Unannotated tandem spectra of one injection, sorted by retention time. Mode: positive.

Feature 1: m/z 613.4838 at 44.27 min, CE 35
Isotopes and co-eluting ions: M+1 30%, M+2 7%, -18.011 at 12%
mass_to_charge: [595.4075,577.5207,557.3409,543.4351,539.5232,529.2923,521.3913,517.4701,503.4763,489.4510,475.3294,448.3496,337.3731,335.1829]
h: [100,10,9,8,26,8,49,8,21,9,9,6,9,7]

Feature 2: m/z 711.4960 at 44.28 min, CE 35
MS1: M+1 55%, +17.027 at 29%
mass_to_charge: [693.3661,613.4384,599.4774,598.6151,525.3866,502.4731,489.4634,449.2992]
h: [11,10,100,7,4,4,4,4]

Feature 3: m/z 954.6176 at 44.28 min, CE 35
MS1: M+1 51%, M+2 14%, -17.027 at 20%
mass_to_charge: [936.2424,842.4437,832.6920,825.5441,824.4435,807.3360,756.6225,681.2066,613.9504,613.3056,535.2942,529.5999,521.3127,503.4745]
h: [44,10,10,12,18,22,14,11,17,100,22,9,10,19]

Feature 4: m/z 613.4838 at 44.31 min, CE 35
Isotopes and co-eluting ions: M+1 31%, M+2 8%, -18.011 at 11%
mass_to_charge: [595.4798,577.5536,557.4279,543.3177,539.4604,521.3829,517.3774,503.4142,489.4080,475.3697,448.2012,337.4111,335.3192,333.3585]
h: [100,11,7,6,24,49,6,17,14,7,7,10,12,5]

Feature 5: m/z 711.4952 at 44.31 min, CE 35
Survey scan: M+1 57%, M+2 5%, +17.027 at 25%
mass_to_charge: [613.5182,599.4507]
h: [4,100]

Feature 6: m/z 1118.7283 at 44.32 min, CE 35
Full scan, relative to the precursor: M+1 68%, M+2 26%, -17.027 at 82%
mass_to_charge: [1101.5641,1091.7396,1090.5853,1089.5748,1004.8362,988.5557,909.6392,877.5653,785.8722,694.8303,686.1077,668.6692,610.3869,602.4758]
h: [18,35,71,19,32,100,10,17,41,10,19,16,17,48]

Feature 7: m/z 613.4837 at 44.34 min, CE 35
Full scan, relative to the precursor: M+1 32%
mass_to_charge: [595.4904,557.5617,543.4775,539.4938,521.4706,517.3189,515.3344,503.2977,489.4249,448.2840,337.2871,335.3438,333.3478,313.3881]
h: [100,12,10,28,48,7,7,23,11,8,12,15,7,9]

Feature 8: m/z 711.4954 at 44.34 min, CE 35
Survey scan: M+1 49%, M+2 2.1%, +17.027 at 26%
mass_to_charge: [613.2335,599.5347,598.6425,597.3738,577.2851,493.4491,319.0658]
h: [16,100,28,4,3,3,5]

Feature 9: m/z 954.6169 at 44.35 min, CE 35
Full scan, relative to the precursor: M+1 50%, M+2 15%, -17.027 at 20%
mass_to_charge: [936.4694,935.8344,825.4146,824.1348,807.3698,757.6704,628.8278,613.4628,595.4741,520.9254,464.6669,447.3384,379.3450,307.8119]
h: [52,20,9,10,16,11,8,100,13,12,7,6,7,7]

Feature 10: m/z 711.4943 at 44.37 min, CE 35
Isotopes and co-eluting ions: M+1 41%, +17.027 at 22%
mass_to_charge: [693.3644,667.3851,613.3846,599.6443,598.9978,581.2391,543.4898,472.8730,453.3563,427.8887,415.7177]
h: [8,4,6,100,19,5,7,3,5,6,4]

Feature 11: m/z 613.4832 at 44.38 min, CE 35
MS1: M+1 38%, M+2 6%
mass_to_charge: [595.4854,577.5029,559.5194,557.4664,539.3994,529.4356,521.5007,517.2783,515.3577,503.4575,489.3606,355.2695,337.2432,335.3550]
h: [100,9,7,9,30,7,42,6,9,27,11,7,8,7]

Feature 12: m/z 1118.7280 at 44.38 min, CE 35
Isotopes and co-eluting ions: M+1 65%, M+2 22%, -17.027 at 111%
mass_to_charge: [1091.7313,1090.7751,1075.6862,1007.7794,1005.8783,962.6755,930.3855,896.8988,749.5499,679.3970,666.5664,545.6755,489.2776,391.4429]
h: [66,24,100,37,27,88,62,30,39,80,36,67,40,62]

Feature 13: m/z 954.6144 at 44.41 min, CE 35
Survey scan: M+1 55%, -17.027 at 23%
mass_to_charge: [936.3115,842.5383,833.3260,825.3423,824.3140,774.4485,739.7349,720.8244,697.2595,647.6905,613.4921,595.5170,559.1342,308.2864]
h: [38,11,16,25,19,14,15,10,12,10,100,13,11,12]

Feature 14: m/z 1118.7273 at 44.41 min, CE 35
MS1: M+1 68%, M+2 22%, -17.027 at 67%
mass_to_charge: [1100.5472,1091.8662,1075.5312,1074.6010,1004.6479,970.9025,879.6954,782.6520,763.4110,738.2197,693.2802,513.0247,496.2676,343.4238]
h: [16,100,31,18,19,27,30,70,40,19,34,19,26,20]

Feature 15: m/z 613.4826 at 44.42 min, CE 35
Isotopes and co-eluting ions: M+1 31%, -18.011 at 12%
mass_to_charge: [595.4441,577.5439,543.3548,539.4597,529.4737,521.4673,517.4920,503.4547,489.4548,461.2410,448.2336,401.3402,337.3894,335.3074]
h: [100,7,9,28,11,42,6,26,13,5,8,6,9,10]

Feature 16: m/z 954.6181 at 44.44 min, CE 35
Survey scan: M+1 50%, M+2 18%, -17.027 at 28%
mass_to_charge: [936.3914,935.7373,882.5624,825.4084,824.3183,757.0535,695.3720,613.5176,595.2290,543.4736,535.4408,489.6951,467.4694,457.6834]
h: [46,10,9,10,8,12,10,100,13,8,13,8,13,9]

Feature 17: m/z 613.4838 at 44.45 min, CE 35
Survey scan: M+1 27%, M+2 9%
mass_to_charge: [595.4355,577.5659,557.4216,539.5087,521.4927,515.4038,503.4615,501.3107,489.3853,475.3418,448.2362,337.3049,335.3049,333.1909]
h: [100,6,14,26,51,10,24,7,12,8,7,10,10,7]

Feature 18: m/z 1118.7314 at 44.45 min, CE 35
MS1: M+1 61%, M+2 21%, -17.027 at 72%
mass_to_charge: [1101.8248,1091.5017,1075.5657,1008.7871,1006.5779,919.1232,877.5682,838.3588,763.5543,751.7001,734.4398,694.4380,654.6863,362.1226]
h: [61,100,59,40,80,37,63,30,42,61,39,65,62,49]

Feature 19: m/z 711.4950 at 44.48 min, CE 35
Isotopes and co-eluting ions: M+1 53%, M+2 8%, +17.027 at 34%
mass_to_charge: [693.7375,625.4263,613.4421,600.0370,599.4108,594.4493,525.8208,429.2297]
h: [15,3,4,6,100,3,3,3]

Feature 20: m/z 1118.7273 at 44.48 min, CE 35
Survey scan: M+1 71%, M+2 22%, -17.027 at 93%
mass_to_charge: [1091.8224,1033.6393,1007.7029,989.5601,895.6697,852.7717,833.4792,780.6530,748.5303,738.1688,678.4526,669.8430,654.6545,428.5177]
h: [30,61,72,23,31,65,73,25,100,75,22,19,21,54]

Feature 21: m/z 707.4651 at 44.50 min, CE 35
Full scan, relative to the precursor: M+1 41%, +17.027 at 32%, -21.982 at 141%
mass_to_charge: [613.5016,595.4254,573.5534,521.4393]
h: [6,100,5,5]

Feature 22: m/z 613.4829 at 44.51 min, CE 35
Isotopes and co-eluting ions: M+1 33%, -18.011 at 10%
mass_to_charge: [595.4297,577.4868,557.4363,543.5175,539.4097,521.4912,517.3995,503.4307,491.3770,489.4469,475.4398,337.3646,335.3399,333.3436]
h: [100,5,8,10,17,54,8,22,6,16,7,10,15,8]

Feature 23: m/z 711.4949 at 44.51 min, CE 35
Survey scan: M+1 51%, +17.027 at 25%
mass_to_charge: [693.3759,679.7501,656.6498,599.4818,595.7673,581.3657,563.4904]
h: [10,5,4,100,3,4,3]

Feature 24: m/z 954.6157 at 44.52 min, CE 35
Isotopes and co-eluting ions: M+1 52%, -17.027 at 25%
mass_to_charge: [936.2791,879.3221,825.2498,824.3267,807.1256,806.3192,774.2039,698.4805,629.2974,613.4879,610.1848,595.4932,383.2754,308.0879]
h: [49,9,20,15,15,9,15,7,11,100,11,15,6,18]

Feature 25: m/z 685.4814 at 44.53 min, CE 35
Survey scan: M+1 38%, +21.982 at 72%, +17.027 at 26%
mass_to_charge: [617.7476,573.5510,559.3367,531.4927,485.7169,471.1357,432.2870,426.6680,423.3905,416.1490,405.3918,387.3411,331.3274,328.2383]
h: [75,41,48,26,47,13,59,75,17,22,22,100,18,45]

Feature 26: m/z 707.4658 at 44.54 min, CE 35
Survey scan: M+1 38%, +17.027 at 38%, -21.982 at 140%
mass_to_charge: [613.4599,595.4497,577.4675,521.4866]
h: [6,100,3,5]

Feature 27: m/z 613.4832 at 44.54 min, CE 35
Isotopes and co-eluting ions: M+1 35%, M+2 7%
mass_to_charge: [595.4486,577.5347,559.5162,557.4374,543.4551,539.5405,529.4095,521.4106,503.4020,489.3959,448.2256,355.2012,337.3830,335.3096]
h: [100,8,9,9,7,31,7,52,21,11,9,7,8,9]

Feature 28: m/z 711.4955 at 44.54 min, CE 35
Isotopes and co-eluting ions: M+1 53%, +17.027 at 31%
mass_to_charge: [599.5352]
h: [100]

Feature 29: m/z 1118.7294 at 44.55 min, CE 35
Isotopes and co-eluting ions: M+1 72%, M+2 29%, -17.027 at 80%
mass_to_charge: [1100.8212,1091.4379,1074.9193,1021.2747,1004.8718,962.5361,912.7528,879.5771,877.4406,835.4065,809.6199,749.1046,732.6860,331.1912]
h: [21,60,18,19,38,100,36,9,49,36,25,11,38,16]

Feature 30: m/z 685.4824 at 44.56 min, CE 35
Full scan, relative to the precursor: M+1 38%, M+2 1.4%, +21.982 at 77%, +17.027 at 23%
mass_to_charge: [667.8946,667.0801,658.0795,639.2836,625.0980,605.5232,593.3495,587.4603,582.2488,573.3384,499.3768,403.0620,342.0754,317.1597]
h: [42,15,13,17,38,10,9,20,9,100,9,19,14,9]

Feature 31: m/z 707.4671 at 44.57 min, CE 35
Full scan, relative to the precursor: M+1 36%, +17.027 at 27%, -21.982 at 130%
mass_to_charge: [595.4155]
h: [100]

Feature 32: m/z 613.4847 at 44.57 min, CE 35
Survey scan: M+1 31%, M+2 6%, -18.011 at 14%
mass_to_charge: [595.4367,577.4598,557.4985,555.3692,543.4577,539.3892,529.5749,521.4883,503.4816,489.3113,355.3322,337.3658,335.3698,259.2509]
h: [100,7,8,6,9,25,6,55,23,13,7,8,12,6]

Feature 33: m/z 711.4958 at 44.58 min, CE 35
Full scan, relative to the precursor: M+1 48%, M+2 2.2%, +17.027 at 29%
mass_to_charge: [693.3071,599.4030,345.3401]
h: [6,100,3]

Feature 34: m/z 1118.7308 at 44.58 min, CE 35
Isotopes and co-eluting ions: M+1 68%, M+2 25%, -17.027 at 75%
mass_to_charge: [1091.6506,1074.8596,1051.0292,1023.8213,1008.4716,1005.4823,948.7566,871.7185,867.8048,689.4358,579.9702,502.3943]
h: [100,41,22,51,64,45,11,16,17,34,30,60]

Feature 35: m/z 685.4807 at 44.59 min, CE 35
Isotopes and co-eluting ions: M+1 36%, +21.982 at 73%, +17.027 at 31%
mass_to_charge: [670.2676,667.5123,658.6193,627.4340,626.3030,619.6536,605.8936,602.0423,573.8604,573.2361,477.0820,447.2286,425.4729,320.1414]
h: [26,97,23,49,22,23,37,47,19,100,19,66,21,43]

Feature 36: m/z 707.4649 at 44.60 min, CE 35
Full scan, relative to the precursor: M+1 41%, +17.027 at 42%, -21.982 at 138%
mass_to_charge: [613.5563,595.4450,573.4517,559.3207]
h: [6,100,3,4]

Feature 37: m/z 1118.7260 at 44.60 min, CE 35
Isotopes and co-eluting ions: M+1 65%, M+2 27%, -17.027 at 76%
mass_to_charge: [1091.5321,1090.5415,979.1409,962.8347,948.7612,946.4670,910.4940,907.3088,890.8287,877.6785,765.4608,735.8422,601.4858,477.5771]
h: [61,25,33,41,18,30,50,23,19,32,13,58,32,100]

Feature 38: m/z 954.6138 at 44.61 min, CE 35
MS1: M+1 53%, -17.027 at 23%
mass_to_charge: [936.3896,825.2245,824.4119,807.6274,806.8731,789.5327,742.0052,721.5743,677.2717,629.4000,613.5212,595.4902,467.2911,308.2083]
h: [45,36,23,18,14,25,10,11,14,12,100,14,16,23]

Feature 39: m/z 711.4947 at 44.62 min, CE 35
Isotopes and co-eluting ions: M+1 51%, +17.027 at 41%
mass_to_charge: [693.0739,618.5340,600.1523,599.4112,577.7216,481.1700,442.3513,415.4970,413.1823,373.3619]
h: [6,3,4,100,5,5,6,4,4,3]

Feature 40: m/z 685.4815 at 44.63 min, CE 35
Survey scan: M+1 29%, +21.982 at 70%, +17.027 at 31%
mass_to_charge: [644.0148,641.6211,626.4709,613.5723,605.2076,587.7253,573.3879,502.9044,473.2679,429.4613,426.0958,320.3599,317.3366,305.2246]
h: [18,33,58,26,35,49,100,17,33,27,20,16,19,18]

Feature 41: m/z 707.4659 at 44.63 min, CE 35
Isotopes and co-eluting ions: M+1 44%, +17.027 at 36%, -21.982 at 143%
mass_to_charge: [613.4745,595.5120,577.5265]
h: [3,100,4]

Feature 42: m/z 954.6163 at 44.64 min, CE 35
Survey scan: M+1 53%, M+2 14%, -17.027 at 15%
mass_to_charge: [936.2271,879.4501,842.3370,825.4361,824.3913,807.5283,806.2616,789.2288,722.3788,613.5139,595.3807,515.2766,489.2903,337.0063]
h: [100,6,10,11,17,16,7,8,7,86,13,6,9,6]

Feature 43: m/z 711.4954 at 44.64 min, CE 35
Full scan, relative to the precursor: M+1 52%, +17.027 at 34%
mass_to_charge: [693.3360,599.4286]
h: [5,100]

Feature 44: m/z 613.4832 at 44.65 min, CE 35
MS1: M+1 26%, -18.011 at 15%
mass_to_charge: [595.4358,577.5468,559.5223,557.4594,543.3670,539.5475,521.3879,517.4515,503.3265,489.4302,449.3335,448.3360,337.3828,335.3185]
h: [100,7,6,9,10,32,44,8,21,9,7,8,10,7]

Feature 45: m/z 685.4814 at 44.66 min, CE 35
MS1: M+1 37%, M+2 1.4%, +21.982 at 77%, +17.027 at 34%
mass_to_charge: [666.9879,658.5860,629.5998,625.0582,621.2397,605.5565,591.2599,587.2040,573.4905,516.4140,502.7309,333.3914,328.0630,317.3388]
h: [13,13,18,9,9,50,16,100,56,7,23,9,12,8]

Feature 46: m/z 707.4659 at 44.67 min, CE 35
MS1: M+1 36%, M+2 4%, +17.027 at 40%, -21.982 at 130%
mass_to_charge: [689.4903,613.6361,595.4363,577.5102]
h: [3,4,100,4]

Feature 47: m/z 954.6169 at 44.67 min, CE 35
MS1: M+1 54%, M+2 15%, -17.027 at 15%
mass_to_charge: [936.3195,879.4857,825.2877,824.2922,807.4742,806.7854,695.5884,643.5095,613.4314,595.3640,521.4260,503.2636,467.2852,307.9727]
h: [34,16,43,10,12,7,7,10,100,9,7,7,7,13]

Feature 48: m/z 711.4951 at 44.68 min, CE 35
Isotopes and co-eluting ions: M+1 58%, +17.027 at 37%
mass_to_charge: [599.4669,598.7773,581.5444]
h: [100,10,4]

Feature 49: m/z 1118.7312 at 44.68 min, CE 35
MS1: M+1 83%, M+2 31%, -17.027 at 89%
mass_to_charge: [1100.6732,1091.7107,1089.9806,1050.7777,962.3070,908.8741,894.3214,877.6863,764.1494,689.1711,675.6061,672.8759,510.6847,360.0525]
h: [7,100,44,12,11,36,61,22,21,12,12,15,32,33]

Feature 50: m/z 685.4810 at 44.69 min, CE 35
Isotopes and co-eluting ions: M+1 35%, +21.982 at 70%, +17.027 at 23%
mass_to_charge: [677.2508,642.3890,625.7071,607.7231,605.4980,587.5557,574.0540,573.2965,559.5499,485.3574,469.4377,462.1970,405.0258,362.9739]
h: [9,10,9,10,11,19,14,100,11,9,9,18,12,11]

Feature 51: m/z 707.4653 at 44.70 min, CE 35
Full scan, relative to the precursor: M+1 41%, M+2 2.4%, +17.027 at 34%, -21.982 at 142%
mass_to_charge: [613.3190,595.4565,577.4207]
h: [6,100,4]

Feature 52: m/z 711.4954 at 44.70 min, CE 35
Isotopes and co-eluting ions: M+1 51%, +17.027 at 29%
mass_to_charge: [693.4247,613.4536,599.5874,598.4765]
h: [3,4,100,6]

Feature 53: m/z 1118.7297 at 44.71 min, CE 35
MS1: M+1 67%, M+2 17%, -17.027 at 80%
mass_to_charge: [1091.6995,1089.1384,1050.0059,1034.3748,1022.0431,1008.4861,971.4113,948.7238,910.3414,876.6471,873.0540,836.0413,833.5656,799.3529]
h: [44,22,29,36,29,100,19,24,21,32,19,25,33,46]

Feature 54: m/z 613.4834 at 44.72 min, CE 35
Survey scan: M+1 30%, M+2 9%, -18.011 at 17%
mass_to_charge: [595.4438,577.4623,557.4965,539.4638,529.4824,521.4214,517.4166,503.4495,489.4280,448.3849,337.2281,335.3234,333.2112,327.3714]
h: [100,7,12,29,10,49,7,21,10,12,8,13,8,8]

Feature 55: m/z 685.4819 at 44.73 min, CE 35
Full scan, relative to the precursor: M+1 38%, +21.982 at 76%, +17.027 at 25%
mass_to_charge: [667.6418,653.3367,607.5185,605.5884,587.6072,573.3632,572.6055,485.5437,465.1334,426.4027,407.0372,383.2745,350.2598,262.1535]
h: [40,19,24,100,33,92,40,25,18,21,44,18,20,24]

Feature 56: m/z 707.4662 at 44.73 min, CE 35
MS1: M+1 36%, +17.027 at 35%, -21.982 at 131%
mass_to_charge: [689.5014,613.4636,595.4518,577.5344]
h: [3,4,100,3]

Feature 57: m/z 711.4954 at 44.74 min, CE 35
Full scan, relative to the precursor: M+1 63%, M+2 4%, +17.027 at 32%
mass_to_charge: [693.4836,640.4522,613.4231,599.5766,563.4446,455.3750,431.3044,317.3491]
h: [9,3,4,100,7,4,4,7]

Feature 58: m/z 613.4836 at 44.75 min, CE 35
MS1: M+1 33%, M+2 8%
mass_to_charge: [595.5165,577.5027,557.4608,543.3771,539.4395,531.4799,529.4559,521.4960,515.3785,503.4937,489.4890,475.4120,448.2120,351.1574]
h: [100,9,7,6,23,6,7,48,8,17,7,9,9,6]

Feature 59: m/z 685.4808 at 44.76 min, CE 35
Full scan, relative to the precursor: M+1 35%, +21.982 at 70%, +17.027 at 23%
mass_to_charge: [667.2718,657.4487,648.2641,642.8109,611.7736,607.6174,605.1575,587.4927,573.3826,569.3167,537.2471,510.0812,404.3226,321.2168]
h: [61,39,42,22,22,20,33,100,96,39,71,20,19,27]

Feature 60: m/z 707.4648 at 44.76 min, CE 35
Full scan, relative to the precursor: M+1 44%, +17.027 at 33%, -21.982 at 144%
mass_to_charge: [595.4308,573.4388,539.3806]
h: [100,4,3]

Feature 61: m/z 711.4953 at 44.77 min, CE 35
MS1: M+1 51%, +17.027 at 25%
mass_to_charge: [693.3604,599.5295,581.3681]
h: [4,100,3]

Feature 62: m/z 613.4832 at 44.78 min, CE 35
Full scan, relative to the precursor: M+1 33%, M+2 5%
mass_to_charge: [595.4681,577.5526,571.4557,557.4357,539.4470,529.5421,521.4822,517.3818,503.4808,489.3362,448.3590,369.2709,335.3007,241.2343]
h: [100,10,6,11,34,6,62,11,25,9,8,6,12,6]

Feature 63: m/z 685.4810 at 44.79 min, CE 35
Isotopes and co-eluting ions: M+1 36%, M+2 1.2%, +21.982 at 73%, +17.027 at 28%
mass_to_charge: [638.6432,626.5486,625.5634,611.1347,606.5891,605.2446,583.4981,579.4050,573.2506,426.4294,330.0916,314.9755,313.2725,205.1899]
h: [62,62,100,30,36,55,98,49,76,29,33,38,67,58]

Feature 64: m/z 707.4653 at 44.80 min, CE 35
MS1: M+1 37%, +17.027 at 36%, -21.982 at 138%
mass_to_charge: [689.6210,640.6849,613.6028,609.2925,595.4076,539.4750,521.4916,517.2850,431.3813]
h: [4,3,10,6,100,6,3,3,4]

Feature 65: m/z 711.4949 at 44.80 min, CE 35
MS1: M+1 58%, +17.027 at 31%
mass_to_charge: [679.2331,640.4633,634.9490,599.5659,587.6646,472.2999,455.4603,422.7151,387.3447]
h: [7,3,4,100,3,3,3,3,4]

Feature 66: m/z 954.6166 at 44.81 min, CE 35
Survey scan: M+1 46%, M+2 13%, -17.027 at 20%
mass_to_charge: [937.8414,936.2327,918.2132,825.6544,824.9722,807.3111,806.5631,789.6374,630.0745,613.5955,595.5649,478.6808,467.3287,307.9110]
h: [12,100,13,20,73,11,14,9,11,43,20,11,9,11]

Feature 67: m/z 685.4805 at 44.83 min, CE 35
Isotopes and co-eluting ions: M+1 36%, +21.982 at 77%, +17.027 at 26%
mass_to_charge: [667.2960,655.2864,605.7058,587.4058,573.3979,551.5139,546.1653,513.6791,489.1833,485.7009,426.7205,396.4540,395.3896,290.8972]
h: [66,9,83,100,77,10,9,27,15,10,76,8,25,18]

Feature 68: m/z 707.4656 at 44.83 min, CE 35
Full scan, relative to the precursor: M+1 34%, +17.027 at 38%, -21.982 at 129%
mass_to_charge: [689.5452,613.3215,595.5320,521.4445]
h: [4,6,100,4]

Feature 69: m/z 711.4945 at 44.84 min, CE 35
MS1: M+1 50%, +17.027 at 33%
mass_to_charge: [599.5297,598.8669]
h: [100,8]

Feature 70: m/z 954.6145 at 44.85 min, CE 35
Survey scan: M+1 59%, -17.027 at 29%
mass_to_charge: [936.3167,918.5009,879.4135,842.2939,825.2493,824.5085,807.2004,806.3513,789.2783,697.4365,613.4467,467.3870,419.3394,308.2146]
h: [100,29,12,18,66,72,52,9,22,12,62,23,9,12]

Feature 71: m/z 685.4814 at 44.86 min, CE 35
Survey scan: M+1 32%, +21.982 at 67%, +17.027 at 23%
mass_to_charge: [667.4255,651.9752,611.1403,605.5295,591.3927,587.5472,582.6384,573.4597,572.4599,340.3645,329.2347,317.1401,293.3250,227.2296]
h: [36,7,6,11,11,100,17,54,18,26,22,22,9,20]

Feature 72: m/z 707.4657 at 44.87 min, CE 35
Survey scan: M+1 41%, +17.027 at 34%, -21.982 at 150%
mass_to_charge: [690.6312,675.4870,625.4979,613.7482,609.4737,600.4341,595.6116,594.3170,573.4467,519.4805,475.5591,447.2977,435.2606,391.4166]
h: [5,3,3,6,8,4,100,3,4,5,5,6,3,3]

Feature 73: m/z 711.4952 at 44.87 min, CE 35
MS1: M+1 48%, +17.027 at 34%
mass_to_charge: [599.5167,543.4908]
h: [100,3]

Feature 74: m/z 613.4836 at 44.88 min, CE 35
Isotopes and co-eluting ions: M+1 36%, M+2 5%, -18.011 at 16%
mass_to_charge: [595.5202,577.5377,557.4231,539.4819,529.3727,521.3936,503.3918,501.2966,489.4024,475.4061,451.3497,448.2848,337.3912,335.3491]
h: [100,8,10,32,7,43,20,7,7,7,6,12,12,10]

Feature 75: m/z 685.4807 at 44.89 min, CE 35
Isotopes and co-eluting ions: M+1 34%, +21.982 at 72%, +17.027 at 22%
mass_to_charge: [667.2480,627.1989,625.8878,597.1550,592.0468,587.4663,573.4315,499.4398,473.1625,425.6963,397.3286,379.4402,250.9354,227.2481]
h: [63,20,27,53,22,67,100,25,11,15,31,30,14,18]

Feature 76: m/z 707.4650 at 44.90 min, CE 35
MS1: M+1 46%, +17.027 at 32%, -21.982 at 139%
mass_to_charge: [689.3824,613.3914,609.6035,595.4848,577.3828,503.6723]
h: [5,6,6,100,3,4]

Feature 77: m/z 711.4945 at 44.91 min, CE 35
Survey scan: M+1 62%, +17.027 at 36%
mass_to_charge: [693.5439,599.4758]
h: [4,100]

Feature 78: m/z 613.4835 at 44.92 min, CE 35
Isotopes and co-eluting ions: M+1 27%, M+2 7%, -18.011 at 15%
mass_to_charge: [595.5453,577.2814,557.5316,539.4841,521.4374,517.4467,503.4600,489.4095,475.3909,448.2234,369.3298,337.2927,335.1538,333.2136]
h: [100,9,8,34,50,7,29,12,8,13,7,8,8,8]

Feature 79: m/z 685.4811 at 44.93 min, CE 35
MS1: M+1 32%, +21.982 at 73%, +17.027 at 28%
mass_to_charge: [667.3838,626.3637,605.6599,598.1505,597.1938,593.6105,587.4421,573.3541,560.5930,558.3011,517.1837,429.3765,317.3644,261.3159]
h: [27,41,67,15,8,11,100,85,19,74,15,9,24,17]

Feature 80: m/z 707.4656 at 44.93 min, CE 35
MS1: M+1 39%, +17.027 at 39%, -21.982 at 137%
mass_to_charge: [689.5613,613.5895,595.4262,521.7258]
h: [3,5,100,6]

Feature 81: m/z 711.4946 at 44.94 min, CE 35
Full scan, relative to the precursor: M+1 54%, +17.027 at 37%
mass_to_charge: [613.5726,599.5688,598.4981,473.1573]
h: [4,100,3,4]

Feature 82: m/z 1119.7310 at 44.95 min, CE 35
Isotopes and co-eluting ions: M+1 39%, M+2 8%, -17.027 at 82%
mass_to_charge: [1091.9604,1073.9540,1009.7349,986.5647,967.6772,962.6182,958.3961,921.1813,914.6587,878.4542,877.4565,828.6487,750.3325,524.2269]
h: [100,20,45,29,19,40,33,27,27,28,50,29,49,23]

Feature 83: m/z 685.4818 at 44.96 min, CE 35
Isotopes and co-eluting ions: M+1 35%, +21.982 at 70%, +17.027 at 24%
mass_to_charge: [667.2277,647.9614,641.4759,625.1624,587.8231,587.1856,573.5357,549.5267,531.5323,487.3215,425.4908,423.2556,317.0433,299.3151]
h: [24,18,30,30,34,21,100,49,17,32,26,18,58,52]

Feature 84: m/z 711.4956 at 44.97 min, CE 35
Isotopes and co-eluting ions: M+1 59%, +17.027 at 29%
mass_to_charge: [613.2327,599.5604,598.7830]
h: [5,100,14]

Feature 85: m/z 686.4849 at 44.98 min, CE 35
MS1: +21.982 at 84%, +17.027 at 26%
mass_to_charge: [653.8749,625.8746,618.5372,612.2282,606.6763,588.3819,574.5452,571.1031,479.1729,431.2153,430.1326,429.2457,403.2357,355.2954]
h: [66,45,46,72,97,100,98,62,58,89,65,32,24,45]

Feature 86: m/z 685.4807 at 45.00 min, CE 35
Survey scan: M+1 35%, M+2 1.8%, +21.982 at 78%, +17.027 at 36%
mass_to_charge: [667.4070,587.2827,573.4667,569.6376,565.2839,513.2194,502.6028,486.2592,473.3311,429.0787,393.4333,317.2692,311.0860,236.8259]
h: [71,27,100,31,8,18,9,11,21,12,17,8,9,15]

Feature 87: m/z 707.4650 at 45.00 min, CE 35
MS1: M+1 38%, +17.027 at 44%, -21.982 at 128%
mass_to_charge: [689.1809,595.4750,539.3600,521.5458]
h: [7,100,3,5]

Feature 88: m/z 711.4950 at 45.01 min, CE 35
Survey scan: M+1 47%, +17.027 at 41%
mass_to_charge: [693.5928,599.3772]
h: [4,100]

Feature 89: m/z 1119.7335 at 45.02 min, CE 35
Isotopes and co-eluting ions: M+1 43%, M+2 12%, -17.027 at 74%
mass_to_charge: [1102.9270,1092.5946,1091.6356,1075.6719,1008.7941,988.5635,925.3929,918.5808,877.7163,876.5316,782.4293,732.7706,645.2130,566.3414]
h: [16,61,100,29,25,16,31,18,20,20,22,25,18,23]

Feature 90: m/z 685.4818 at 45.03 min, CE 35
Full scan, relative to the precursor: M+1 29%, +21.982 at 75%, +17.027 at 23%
mass_to_charge: [667.4572,666.5063,657.5744,626.4225,623.4968,611.7648,587.6343,573.5526,540.1371,473.1796,444.4645,359.0934,317.1316,307.9744]
h: [21,20,12,25,18,37,34,100,19,22,29,20,14,30]

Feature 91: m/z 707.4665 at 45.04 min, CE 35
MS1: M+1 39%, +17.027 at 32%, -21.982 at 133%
mass_to_charge: [613.4839,609.3625,595.5173,587.5240,577.5137,539.4099]
h: [7,3,100,6,6,4]

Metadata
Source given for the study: Brassica oleracea var. capitata
Mass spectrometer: LTQ-FT (Thermo Fisher Scientific)
This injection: cultivar: Hatukoi; organism: Brassica oleracea var. capitata; tissue: leaf
Data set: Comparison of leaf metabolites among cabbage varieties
